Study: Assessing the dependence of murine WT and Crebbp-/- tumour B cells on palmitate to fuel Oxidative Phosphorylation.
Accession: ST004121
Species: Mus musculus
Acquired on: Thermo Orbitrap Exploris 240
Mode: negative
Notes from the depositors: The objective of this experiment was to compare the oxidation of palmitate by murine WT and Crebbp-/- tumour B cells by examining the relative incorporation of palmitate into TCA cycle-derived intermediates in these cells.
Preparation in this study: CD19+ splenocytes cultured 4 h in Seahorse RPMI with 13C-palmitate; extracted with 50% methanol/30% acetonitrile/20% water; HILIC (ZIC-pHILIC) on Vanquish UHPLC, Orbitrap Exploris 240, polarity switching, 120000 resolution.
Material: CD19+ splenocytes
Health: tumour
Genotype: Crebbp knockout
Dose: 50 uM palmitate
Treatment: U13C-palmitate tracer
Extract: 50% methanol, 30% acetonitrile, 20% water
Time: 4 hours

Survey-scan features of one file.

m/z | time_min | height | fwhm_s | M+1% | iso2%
382.206 | 1.55 | 1.4e5 | 27 | - | -
183.102 | 1.55 | 1.1e5 | 5 | - | -
811.613 | 1.55 | 1.0e5 | 10 | - | -
317.139 | 1.55 | 6.8e4 | 4 | - | -
879.595 | 1.55 | 6.6e4 | 5 | - | -
129.056 | 1.57 | 6.5e5 | 4 | - | -
171.066 | 1.57 | 4.4e5 | 15 | - | -
241.145 | 1.57 | 4.1e5 | 4 | - | -
226.109 | 1.57 | 3.7e5 | 5 | - | -
503.207 | 1.57 | 3.3e5 | 3 | - | -
115.076 | 1.57 | 3.2e5 | 5 | - | -
101.061 | 1.57 | 3.2e5 | 5 | - | -
199.098 | 1.57 | 2.5e5 | 13 | - | -
241.072 | 1.57 | 1.8e5 | 6 | - | -
224.093 | 1.57 | 1.8e5 | 7 | - | -
297.134 | 1.57 | 1.7e5 | 5 | - | -
157.087 | 1.57 | 1.6e5 | 6 | - | -
225.077 | 1.57 | 1.6e5 | 5 | - | -
143.071 | 1.57 | 1.4e5 | 5 | - | -
201.113 | 1.57 | 1.3e5 | 8 | - | -
169.087 | 1.57 | 1.2e5 | 7 | - | -
254.103 | 1.57 | 1.2e5 | 14 | - | -
344.150 | 1.57 | 1.2e5 | 6 | - | -
197.082 | 1.57 | 1.1e5 | 14 | - | -
213.113 | 1.57 | 1.1e5 | 6 | - | -
227.129 | 1.57 | 1.1e5 | 11 | - | -
239.093 | 1.57 | 1.0e5 | 9 | - | -
188.093 | 1.57 | 9.5e4 | 17 | - | -
99.045 | 1.57 | 9.3e4 | 22 | - | -
257.103 | 1.57 | 9.1e4 | 9 | - | -
270.098 | 1.57 | 7.7e4 | 7 | - | -
211.098 | 1.57 | 6.7e4 | 7 | - | -
210.077 | 1.57 | 6.1e4 | 11 | - | -
193.051 | 1.57 | 5.8e4 | 8 | - | -
367.172 | 1.58 | 7.2e5 | 4 | 21 | -
311.114 | 1.58 | 4.0e5 | 8 | - | -
201.077 | 1.58 | 3.2e5 | 8 | - | -
541.391 | 1.58 | 3.1e5 | 4 | - | -
217.108 | 1.58 | 3.1e5 | 4 | - | -
184.080 | 1.58 | 2.9e5 | 5 | - | -
296.114 | 1.58 | 2.7e5 | 4 | - | -
243.087 | 1.58 | 2.7e5 | 14 | - | -
227.092 | 1.58 | 2.5e5 | 15 | - | -
157.051 | 1.58 | 2.5e5 | 18 | - | -
215.092 | 1.58 | 2.5e5 | 13 | - | -
156.067 | 1.58 | 2.1e5 | 6 | - | -
91.040 | 1.58 | 2.0e5 | 46 | - | -
181.062 | 1.58 | 1.9e5 | 4 | - | -
187.098 | 1.58 | 1.9e5 | 6 | - | -
199.061 | 1.58 | 1.8e5 | 7 | - | -
229.072 | 1.58 | 1.8e5 | 16 | - | -
213.077 | 1.58 | 1.8e5 | 6 | - | -
513.359 | 1.58 | 1.2e5 | 5 | - | -
136.991 | 1.58 | 1.2e5 | 36 | - | -
316.140 | 1.58 | 1.1e5 | 4 | - | -
271.119 | 1.58 | 1.1e5 | 5 | - | -
173.082 | 1.58 | 1.1e5 | 5 | - | -
99.020 | 1.58 | 9.6e4 | 53 | - | -
203.056 | 1.58 | 7.8e4 | 8 | - | -
328.140 | 1.58 | 5.4e4 | 5 | - | -
299.114 | 1.58 | 5.3e4 | 4 | - | -
394.170 | 1.60 | 3.9e5 | 11 | - | -
244.119 | 1.60 | 3.1e5 | 8 | - | -
389.154 | 1.60 | 1.4e5 | 4 | - | -
189.077 | 1.60 | 1.1e5 | 15 | - | -
113.061 | 1.60 | 8.2e4 | 26 | - | -
580.259 | 1.60 | 7.3e4 | 15 | - | -
324.145 | 1.60 | 7.1e4 | 6 | - | -
207.114 | 1.60 | 6.2e4 | 9 | - | -
383.182 | 1.60 | 5.8e4 | 5 | - | -
167.052 | 1.60 | 5.6e4 | 13 | - | -
196.098 | 1.60 | 5.3e4 | 9 | - | -
215.056 | 1.61 | 2.5e5 | 15 | - | -
205.064 | 1.61 | 1.6e5 | 14 | - | -
282.098 | 1.61 | 1.5e5 | 8 | - | -
147.030 | 1.61 | 1.1e5 | 15 | - | -
242.103 | 1.61 | 1.1e5 | 23 | - | -
240.088 | 1.61 | 8.0e4 | 14 | - | -
183.117 | 1.61 | 6.9e4 | 7 | - | -
522.201 | 1.61 | 5.7e4 | 9 | - | -
576.260 | 1.61 | 4.9e4 | 5 | - | -
170.046 | 1.61 | 4.0e4 | 18 | - | -
184.062 | 1.63 | 3.9e5 | 17 | - | -
139.007 | 1.63 | 3.8e5 | 37 | - | -
140.072 | 1.63 | 3.4e5 | 17 | - | -
187.061 | 1.63 | 3.1e5 | 12 | - | -
173.046 | 1.63 | 2.2e5 | 17 | - | -
161.046 | 1.63 | 1.9e5 | 26 | - | -
185.046 | 1.63 | 1.4e5 | 17 | - | -
329.124 | 1.63 | 9.6e4 | 13 | - | -
127.076 | 1.63 | 8.8e4 | 23 | - | -
189.040 | 1.63 | 5.5e4 | 15 | - | -
172.062 | 1.63 | 5.1e4 | 15 | - | -
90.019 | 1.63 | 5.1e4 | 57 | - | -
130.087 | 1.63 | 4.3e4 | 59 | - | -
159.030 | 1.63 | 3.9e4 | 16 | - | -
218.103 | 1.64 | 7.0e5 | 6 | 10 | -
129.019 | 1.64 | 4.5e5 | 33 | - | -
90.971 | 1.64 | 1.9e5 | 19 | - | -
207.066 | 1.64 | 1.6e5 | 10 | - | -
165.058 | 1.64 | 1.1e5 | 11 | - | -
79.957 | 1.64 | 1.1e5 | 29 | - | -
174.077 | 1.64 | 6.5e4 | 12 | - | -
175.061 | 1.64 | 6.3e4 | 14 | - | -
353.188 | 1.64 | 5.4e4 | 9 | - | -
201.041 | 1.64 | 4.9e4 | 14 | - | -
308.058 | 1.64 | 4.8e4 | 17 | - | -
137.036 | 1.64 | 3.7e4 | 20 | - | -
119.035 | 1.66 | 8.5e4 | 24 | - | -
184.109 | 1.66 | 6.9e4 | 19 | - | -
768.614 | 1.66 | 4.9e4 | 5 | - | -
94.030 | 1.66 | 4.4e4 | 56 | - | -
162.031 | 1.66 | 4.0e4 | 8 | - | -
124.040 | 1.66 | 4.0e4 | 51 | - | -
82.961 | 1.67 | 6.7e4 | 22 | - | -
94.993 | 1.67 | 6.2e4 | 12 | - | -
74.994 | 1.67 | 6.0e4 | 20 | - | -
116.035 | 1.67 | 5.1e4 | 22 | - | -
71.014 | 1.69 | 2.1e5 | 38 | - | -
105.038 | 1.69 | 1.9e5 | 22 | - | -
133.051 | 1.69 | 1.2e5 | 20 | - | -
240.022 | 1.69 | 6.9e4 | 17 | - | -
192.103 | 1.69 | 4.2e4 | 17 | - | -
80.917 | 1.69 | 4.1e4 | 36 | - | -
140.035 | 1.69 | 3.8e4 | 9 | - | -
380.186 | 1.71 | 6.7e4 | 14 | - | -
127.051 | 1.71 | 5.9e4 | 20 | - | -
505.151 | 1.71 | 3.8e4 | 34 | - | -
100.986 | 1.72 | 1.0e5 | 63 | - | -
93.001 | 1.74 | 9.5e4 | 31 | - | -
268.071 | 1.74 | 8.4e4 | 18 | - | -
191.035 | 1.74 | 6.9e4 | 19 | - | -
126.965 | 1.74 | 4.3e4 | 35 | - | -
167.058 | 1.75 | 4.9e5 | 37 | - | -
102.056 | 1.75 | 2.2e5 | 28 | - | -
118.051 | 1.75 | 1.1e5 | 20 | - | -
164.035 | 1.75 | 7.7e4 | 22 | - | -
379.138 | 1.75 | 7.0e4 | 18 | - | -
266.038 | 1.75 | 6.6e4 | 17 | - | -
111.020 | 1.75 | 5.5e4 | 27 | - | -
172.993 | 1.75 | 4.8e4 | 26 | - | -
527.133 | 1.75 | 4.3e4 | 35 | - | -
170.997 | 1.77 | 7.3e5 | 20 | - | -
355.098 | 1.77 | 2.3e5 | 40 | - | -
74.025 | 1.77 | 1.4e5 | 16 | - | -
206.047 | 1.78 | 4.4e5 | 47 | - | -
166.050 | 1.78 | 6.6e4 | 23 | - | -
178.051 | 1.78 | 4.6e4 | 10 | - | -
377.142 | 1.80 | 6.6e5 | 43 | - | -
395.090 | 1.80 | 4.3e4 | 31 | - | -
147.045 | 1.80 | 4.0e4 | 18 | - | -
305.994 | 1.81 | 5.7e4 | 16 | - | -
654.239 | 1.81 | 3.8e4 | 7 | - | -
632.256 | 1.83 | 1.3e5 | 36 | - | -
272.019 | 1.83 | 9.2e4 | 15 | - | -
93.019 | 1.83 | 4.4e4 | 19 | - | -
399.124 | 1.84 | 5.0e4 | 39 | - | -
378.146 | 1.86 | 1.0e5 | 39 | - | -
116.072 | 1.88 | 4.7e4 | 56 | - | -
93.035 | 1.89 | 2.9e5 | 28 | - | -
97.041 | 1.89 | 5.5e4 | 22 | - | -
92.025 | 1.89 | 4.1e4 | 36 | - | -
118.041 | 1.89 | 3.7e4 | 32 | - | -
106.041 | 1.91 | 2.9e5 | 6 | - | -
556.326 | 1.91 | 2.6e5 | 6 | 34 | -
584.357 | 1.91 | 1.6e5 | 6 | 34 | -
165.058 | 1.91 | 1.3e5 | 15 | - | -
83.025 | 1.91 | 1.1e5 | 5 | - | -
91.030 | 1.91 | 4.9e4 | 10 | - | -
764.564 | 1.91 | 4.0e4 | 7 | - | -
110.072 | 1.91 | 4.0e4 | 18 | - | -
149.001 | 1.92 | 5.3e4 | 23 | - | -
134.047 | 1.92 | 5.2e4 | 35 | - | -
811.532 | 1.92 | 4.2e4 | 38 | - | -
357.047 | 1.95 | 7.0e4 | 20 | - | -
74.025 | 1.98 | 1.4e5 | 5 | - | -
71.014 | 2.00 | 1.6e5 | 7 | - | -
92.022 | 2.00 | 5.2e4 | 36 | - | -
282.995 | 2.00 | 4.7e4 | 58 | - | -
239.023 | 2.01 | 4.0e4 | 32 | - | -
220.062 | 2.03 | 1.1e5 | 26 | - | -
154.041 | 2.04 | 3.7e5 | 6 | - | -
250.037 | 2.06 | 1.6e5 | 42 | - | -
74.999 | 2.06 | 8.8e4 | 8 | - | -
290.029 | 2.06 | 8.2e4 | 42 | - | -
312.011 | 2.06 | 8.1e4 | 36 | - | -
179.056 | 2.06 | 4.5e4 | 34 | - | -
168.057 | 2.07 | 3.0e5 | 4 | - | -
136.096 | 2.07 | 1.8e5 | 19 | - | -
74.025 | 2.07 | 1.2e5 | 8 | - | -
154.051 | 2.07 | 4.1e4 | 19 | - | -
786.529 | 2.09 | 2.0e5 | 46 | 44 | -
806.498 | 2.09 | 4.8e4 | 30 | - | -
858.522 | 2.09 | 3.8e4 | 30 | - | -
172.958 | 2.10 | 1.4e5 | 32 | - | -
839.564 | 2.10 | 4.9e4 | 30 | - | -
224.028 | 2.10 | 4.4e4 | 57 | - | -
220.936 | 2.14 | 4.7e4 | 33 | - | -
778.560 | 2.14 | 3.9e4 | 9 | - | -
103.999 | 2.15 | 3.0e5 | 111 | - | -
106.041 | 2.17 | 3.8e5 | 4 | - | -
185.112 | 2.17 | 4.8e4 | 23 | - | -
121.041 | 2.18 | 5.6e4 | 33 | - | -
129.019 | 2.20 | 4.6e5 | 11 | - | -
73.030 | 2.20 | 4.5e5 | 8 | - | -
98.025 | 2.20 | 4.1e5 | 13 | - | -
168.082 | 2.20 | 5.3e4 | 39 | - | -
75.010 | 2.21 | 4.2e5 | 9 | - | -
122.968 | 2.21 | 5.3e4 | 36 | - | -
90.042 | 2.23 | 4.9e4 | 42 | - | -
100.946 | 2.24 | 4.3e5 | 6 | - | -
176.010 | 2.26 | 4.6e5 | 16 | - | -
470.009 | 2.27 | 4.3e4 | 29 | - | -
108.996 | 2.29 | 2.1e5 | 35 | - | -
392.031 | 2.29 | 5.0e4 | 19 | - | -
165.058 | 2.31 | 1.3e5 | 6 | - | -
129.019 | 2.32 | 5.3e5 | 5 | - | -
74.025 | 2.32 | 1.4e5 | 9 | - | -
276.932 | 2.32 | 5.0e4 | 31 | - | -
151.040 | 2.34 | 6.9e4 | 23 | - | -
194.906 | 2.34 | 6.6e4 | 28 | - | -
267.233 | 2.34 | 6.3e4 | 31 | - | -
301.072 | 2.34 | 4.3e4 | 49 | - | -
760.513 | 2.35 | 8.3e4 | 44 | - | -
211.170 | 2.35 | 6.2e4 | 19 | - | -
200.174 | 2.35 | 4.6e4 | 24 | - | -
108.009 | 2.35 | 4.2e4 | 36 | - | -
226.930 | 2.37 | 2.8e5 | 4 | - | -
165.058 | 2.37 | 1.2e5 | 4 | - | -
258.921 | 2.37 | 6.3e4 | 32 | - | -
105.046 | 2.37 | 5.6e4 | 24 | - | -
190.016 | 2.37 | 5.5e4 | 21 | - | -
410.042 | 2.37 | 5.5e4 | 35 | - | -
325.311 | 2.37 | 4.1e4 | 23 | - | -
244.985 | 2.37 | 3.8e4 | 25 | - | -
81.047 | 2.38 | 5.8e4 | 11 | - | -
94.066 | 2.40 | 5.9e5 | 26 | 7 | -
73.030 | 2.40 | 5.3e5 | 25 | - | -
213.150 | 2.40 | 1.3e5 | 25 | - | -
271.228 | 2.40 | 6.8e4 | 47 | - | -
141.021 | 2.40 | 4.8e4 | 38 | - | -
283.228 | 2.40 | 4.2e4 | 31 | - | -
215.165 | 2.40 | 3.8e4 | 14 | - | -
241.217 | 2.41 | 6.1e5 | 28 | - | -
269.249 | 2.41 | 5.3e5 | 27 | 19 | -
171.139 | 2.41 | 2.5e5 | 26 | - | -
143.108 | 2.41 | 2.1e5 | 24 | - | -
197.155 | 2.41 | 1.6e5 | 25 | - | -
169.123 | 2.41 | 1.3e5 | 27 | - | -
299.202 | 2.41 | 1.1e5 | 27 | 26 | -
175.002 | 2.41 | 9.5e4 | 12 | - | -
297.280 | 2.41 | 8.2e4 | 24 | - | -
159.007 | 2.41 | 6.9e4 | 11 | - | -
444.199 | 2.41 | 6.4e4 | 26 | - | -
155.108 | 2.41 | 6.4e4 | 23 | - | -
199.007 | 2.41 | 5.5e4 | 13 | - | -
213.186 | 2.43 | 3.1e5 | 27 | 10 | -
185.155 | 2.43 | 3.0e5 | 26 | - | -
199.170 | 2.43 | 2.6e5 | 26 | - | -
240.927 | 2.43 | 5.9e4 | 20 | - | -
213.015 | 2.43 | 4.5e4 | 12 | - | -
235.170 | 2.43 | 4.5e4 | 58 | - | -
281.249 | 2.45 | 7.0e5 | 31 | - | -
135.971 | 2.45 | 6.7e5 | 11 | - | -
129.092 | 2.45 | 3.0e5 | 18 | - | -
199.134 | 2.45 | 1.3e5 | 25 | - | -
225.186 | 2.45 | 1.1e5 | 25 | - | -
175.124 | 2.45 | 1.0e5 | 21 | - | -
183.139 | 2.45 | 9.8e4 | 24 | - | -
301.217 | 2.45 | 9.1e4 | 23 | - | -
147.093 | 2.45 | 6.3e4 | 27 | - | -
172.106 | 2.45 | 4.9e4 | 17 | - | -
309.280 | 2.45 | 4.8e4 | 21 | - | -
197.958 | 2.45 | 4.3e4 | 31 | - | -
196.025 | 2.46 | 2.2e5 | 20 | - | -
242.221 | 2.46 | 1.1e5 | 17 | - | -
162.982 | 2.46 | 8.7e4 | 26 | - | -
255.197 | 2.46 | 7.2e4 | 20 | - | -
241.181 | 2.46 | 7.1e4 | 30 | - | -
163.088 | 2.46 | 6.2e4 | 19 | - | -
91.030 | 2.46 | 6.1e4 | 18 | - | -
220.179 | 2.46 | 5.8e4 | 59 | - | -
295.228 | 2.46 | 4.2e4 | 35 | - | -
116.034 | 2.46 | 4.1e4 | 36 | - | -
293.176 | 2.48 | 1.5e5 | 23 | 21 | -
189.132 | 2.48 | 1.2e5 | 22 | - | -
137.024 | 2.48 | 1.1e5 | 7 | - | -
221.155 | 2.48 | 8.9e4 | 19 | - | -
203.155 | 2.48 | 8.0e4 | 21 | - | -
222.041 | 2.48 | 7.9e4 | 23 | - | -
138.988 | 2.48 | 5.3e4 | 9 | - | -
299.259 | 2.48 | 5.2e4 | 25 | - | -
776.561 | 2.48 | 5.1e4 | 18 | - | -
189.092 | 2.48 | 4.5e4 | 7 | - | -
180.078 | 2.48 | 4.3e4 | 17 | - | -
82.049 | 2.49 | 3.1e5 | 23 | - | -
239.202 | 2.49 | 6.9e4 | 20 | - | -
228.205 | 2.49 | 6.6e4 | 19 | - | -
82.043 | 2.49 | 5.0e4 | 17 | - | -
332.065 | 2.49 | 5.0e4 | 32 | - | -
358.130 | 2.49 | 4.8e4 | 26 | - | -
277.145 | 2.49 | 4.7e4 | 29 | - | -
246.057 | 2.49 | 4.7e4 | 7 | - | -
789.527 | 2.49 | 4.5e4 | 24 | - | -
191.119 | 2.49 | 4.5e4 | 25 | - | -
281.151 | 2.49 | 3.9e4 | 10 | - | -
115.030 | 2.51 | 4.5e5 | 23 | - | -
112.986 | 2.51 | 2.5e5 | 18 | - | -
189.140 | 2.51 | 2.1e5 | 26 | 18 | -
275.093 | 2.51 | 8.7e4 | 16 | - | -
80.012 | 2.51 | 5.6e4 | 14 | - | -
313.079 | 2.51 | 4.9e4 | 34 | - | -
273.076 | 2.51 | 4.7e4 | 23 | - | -
255.160 | 2.51 | 4.4e4 | 19 | - | -
778.561 | 2.51 | 4.4e4 | 10 | - | -
272.093 | 2.51 | 4.2e4 | 11 | - | -
311.223 | 2.51 | 4.1e4 | 43 | - | -
115.004 | 2.52 | 5.6e5 | 65 | - | -
342.135 | 2.52 | 1.6e5 | 19 | 27 | -
74.025 | 2.52 | 1.4e5 | 13 | - | -
153.992 | 2.52 | 7.6e4 | 21 | - | -
788.545 | 2.52 | 7.0e4 | 36 | - | -
253.086 | 2.52 | 4.9e4 | 8 | - | -
339.254 | 2.52 | 4.3e4 | 37 | - | -
271.192 | 2.52 | 4.0e4 | 12 | - | -
868.622 | 2.52 | 3.8e4 | 6 | - | -
381.203 | 2.54 | 7.1e5 | 18 | 25 | -
179.989 | 2.54 | 3.0e5 | 16 | - | -
795.668 | 2.54 | 1.4e5 | 9 | - | -
79.957 | 2.54 | 1.3e5 | 13 | - | -
267.109 | 2.54 | 1.1e5 | 11 | - | -
845.575 | 2.54 | 1.0e5 | 18 | - | -
167.054 | 2.54 | 8.6e4 | 29 | - | -
849.605 | 2.54 | 5.6e4 | 8 | - | -
326.159 | 2.54 | 4.4e4 | 7 | - | -
329.159 | 2.54 | 4.1e4 | 28 | - | -
365.088 | 2.54 | 3.7e4 | 21 | - | -
154.087 | 2.55 | 2.8e5 | 7 | - | -
269.103 | 2.55 | 2.1e5 | 16 | - | -
871.655 | 2.55 | 1.9e5 | 12 | 55 | -
116.929 | 2.55 | 1.7e5 | 21 | - | -
83.025 | 2.55 | 1.5e5 | 9 | - | -
194.119 | 2.55 | 1.4e5 | 12 | - | -
133.077 | 2.55 | 1.3e5 | 30 | - | -
182.989 | 2.55 | 1.2e5 | 15 | - | -
235.121 | 2.55 | 1.1e5 | 21 | - | -
779.614 | 2.55 | 1.1e5 | 9 | - | -
722.513 | 2.55 | 7.9e4 | 11 | - | -
169.060 | 2.55 | 5.8e4 | 36 | - | -
201.150 | 2.55 | 5.1e4 | 11 | - | -
811.533 | 2.55 | 4.3e4 | 11 | - | -
845.639 | 2.55 | 4.0e4 | 6 | - | -
367.285 | 2.55 | 3.8e4 | 17 | - | -
154.041 | 2.57 | 5.0e5 | 200 | 12 | -
140.025 | 2.57 | 3.8e5 | 34 | 12 | -
171.012 | 2.57 | 3.0e5 | 5 | - | -
339.200 | 2.57 | 3.0e5 | 15 | 25 | -
214.135 | 2.57 | 2.3e5 | 20 | - | -
297.153 | 2.57 | 2.2e5 | 15 | 20 | -
219.114 | 2.57 | 1.3e5 | 7 | - | -
418.187 | 2.57 | 9.7e4 | 17 | - | -
210.077 | 2.57 | 9.1e4 | 14 | - | -
314.140 | 2.57 | 7.1e4 | 19 | - | -
188.952 | 2.57 | 4.6e4 | 4 | - | -
239.140 | 2.58 | 6.1e5 | 26 | 14 | -
311.169 | 2.58 | 5.9e5 | 16 | 19 | -
325.184 | 2.58 | 5.6e5 | 13 | 18 | -
386.182 | 2.58 | 4.8e5 | 9 | 19 | -
873.671 | 2.58 | 4.0e5 | 12 | 58 | 18
248.080 | 2.58 | 2.9e5 | 6 | - | -
252.135 | 2.58 | 2.2e5 | 6 | - | -
328.155 | 2.58 | 2.1e5 | 17 | - | -
265.148 | 2.58 | 1.9e5 | 17 | - | -
325.156 | 2.58 | 1.8e5 | 14 | - | -
307.166 | 2.58 | 1.3e5 | 18 | - | -
210.114 | 2.58 | 1.1e5 | 15 | - | -
261.113 | 2.58 | 9.2e4 | 18 | - | -
473.283 | 2.58 | 8.5e4 | 23 | - | -
162.031 | 2.58 | 8.1e4 | 9 | - | -
448.212 | 2.58 | 6.7e4 | 4 | - | -
330.171 | 2.58 | 6.1e4 | 32 | - | -
144.992 | 2.58 | 5.6e4 | 16 | - | -
492.346 | 2.58 | 5.3e4 | 5 | - | -
351.185 | 2.58 | 4.2e4 | 4 | - | -
242.176 | 2.60 | 6.9e5 | 4 | - | -
582.341 | 2.60 | 6.3e5 | 4 | - | -
570.342 | 2.60 | 5.6e5 | 4 | - | -
436.283 | 2.60 | 5.1e5 | 4 | - | -
241.072 | 2.60 | 4.6e5 | 6 | - | -
227.092 | 2.60 | 4.5e5 | 6 | - | -
437.267 | 2.60 | 3.7e5 | 4 | - | -
223.061 | 2.60 | 3.3e5 | 6 | - | -
225.077 | 2.60 | 3.1e5 | 6 | - | -
254.103 | 2.60 | 2.7e5 | 4 | - | -
127.076 | 2.60 | 2.2e5 | 10 | - | -
165.021 | 2.60 | 2.1e5 | 35 | - | -
478.294 | 2.60 | 1.8e5 | 4 | - | -
211.098 | 2.60 | 1.7e5 | 5 | - | -
193.051 | 2.60 | 1.5e5 | 6 | - | -
239.093 | 2.60 | 1.5e5 | 14 | - | -
